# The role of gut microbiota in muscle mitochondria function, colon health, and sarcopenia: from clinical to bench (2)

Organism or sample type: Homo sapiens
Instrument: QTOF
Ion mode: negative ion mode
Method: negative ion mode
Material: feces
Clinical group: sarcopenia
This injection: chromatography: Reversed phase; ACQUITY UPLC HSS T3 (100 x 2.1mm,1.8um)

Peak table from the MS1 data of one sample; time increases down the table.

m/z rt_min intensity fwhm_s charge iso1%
471.314 7.30 3.6e2 3 - -
449.290 7.31 5.4e2 3 - -
393.194 7.31 4.4e2 17 - -
270.974 7.31 3.3e2 5 - -
257.819 7.32 1.8e3 22 - -
223.839 7.32 3.9e2 5 - -
511.326 7.32 3.3e2 3 - -
413.199 7.33 6.8e2 4 - -
169.159 7.33 6.0e2 40 - -
210.949 7.33 5.2e2 11 - -
307.129 7.33 4.0e2 4 - -
569.313 7.33 3.2e2 9 - -
311.222 7.33 2.9e2 4 - -
255.821 7.34 1.9e3 21 - -
213.149 7.34 1.4e3 41 - -
192.958 7.34 7.1e2 13 - -
197.962 7.34 2.8e2 3 - -
527.266 7.34 2.7e2 3 - -
221.843 7.34 1.3e3 21 - -
353.101 7.34 8.7e2 4 - -
195.933 7.34 6.1e2 22 - -
450.322 7.34 5.4e2 2 - -
222.952 7.35 1.0e3 28 - -
555.331 7.35 3.7e2 5 - -
198.907 7.35 3.4e2 11 - -
449.326 7.35 3.4e2 6 - -
512.325 7.35 3.1e2 3 - -
259.816 7.36 6.6e2 22 - -
377.199 7.36 4.3e2 4 - -
473.219 7.36 4.1e2 2 - -
447.310 7.37 5.4e2 5 - -
301.630 7.37 3.8e2 5 - -
193.816 7.37 3.3e2 7 - -
510.308 7.37 3.1e2 3 - -
194.928 7.38 5.6e2 10 - -
387.253 7.38 5.2e2 3 - -
315.253 7.39 8.3e2 3 - -
211.946 7.39 5.3e2 12 - -
308.121 7.39 4.9e2 15 - -
457.330 7.39 3.8e2 3 - -
509.308 7.39 3.6e2 12 - -
465.317 7.39 6.6e2 6 - -
309.126 7.39 5.0e2 26 - -
455.267 7.40 1.8e3 3 1 27
539.231 7.40 1.4e3 4 1 34
483.244 7.40 3.5e2 2 - -
537.226 7.40 3.3e2 2 - -
444.165 7.40 3.3e2 3 - -
533.283 7.41 8.0e2 3 - -
382.175 7.41 3.7e2 3 - -
512.276 7.41 3.1e2 6 - -
173.013 7.42 3.2e2 12 - -
337.107 7.43 4.7e2 2 - -
293.175 7.43 2.9e2 5 - -
399.183 7.44 9.4e2 5 - -
343.167 7.45 1.5e3 3 - -
307.191 7.45 1.4e3 3 - -
421.184 7.45 5.3e2 3 - -
556.120 7.45 3.6e2 3 - -
573.195 7.45 3.5e2 3 - -
552.247 7.45 2.7e2 3 - -
476.262 7.46 1.1e3 4 1 35
487.271 7.46 6.2e2 3 - -
549.277 7.46 4.5e2 3 - -
345.165 7.46 4.3e2 2 - -
555.221 7.46 4.1e2 3 - -
300.122 7.46 3.2e2 3 - -
451.240 7.46 3.2e2 2 - -
553.129 7.46 2.8e2 2 - -
539.302 7.47 4.5e2 17 - -
539.240 7.47 4.5e2 8 - -
555.125 7.47 3.6e2 3 - -
525.250 7.48 1.1e3 5 - -
554.322 7.48 5.7e2 5 - -
307.130 7.48 3.4e2 3 - -
393.193 7.48 3.4e2 6 - -
493.352 7.48 9.0e2 3 - -
469.307 7.49 7.0e2 2 - -
178.834 7.49 3.7e2 10 - -
416.098 7.50 6.3e2 3 - -
555.329 7.50 2.7e2 5 - -
198.907 7.51 3.3e2 2 - -
625.358 7.53 1.6e3 3 1 37
688.353 7.53 8.9e2 3 1 42
525.310 7.53 4.3e2 9 - -
471.310 7.53 6.7e2 5 1 41
623.343 7.53 4.2e2 3 - -
661.334 7.53 3.8e2 2 - -
476.261 7.54 1.6e3 4 1 32
449.243 7.54 1.2e3 4 1 25
573.195 7.54 6.5e2 3 - -
516.148 7.54 6.5e2 3 - -
556.120 7.54 6.0e2 4 - -
511.234 7.54 5.8e2 4 - -
563.266 7.54 5.7e2 6 - -
518.145 7.54 5.2e2 2 - -
454.280 7.55 1.6e3 3 1 22
424.245 7.55 1.2e3 3 1 33
805.556 7.55 8.6e2 2 - -
555.221 7.55 6.1e2 3 - -
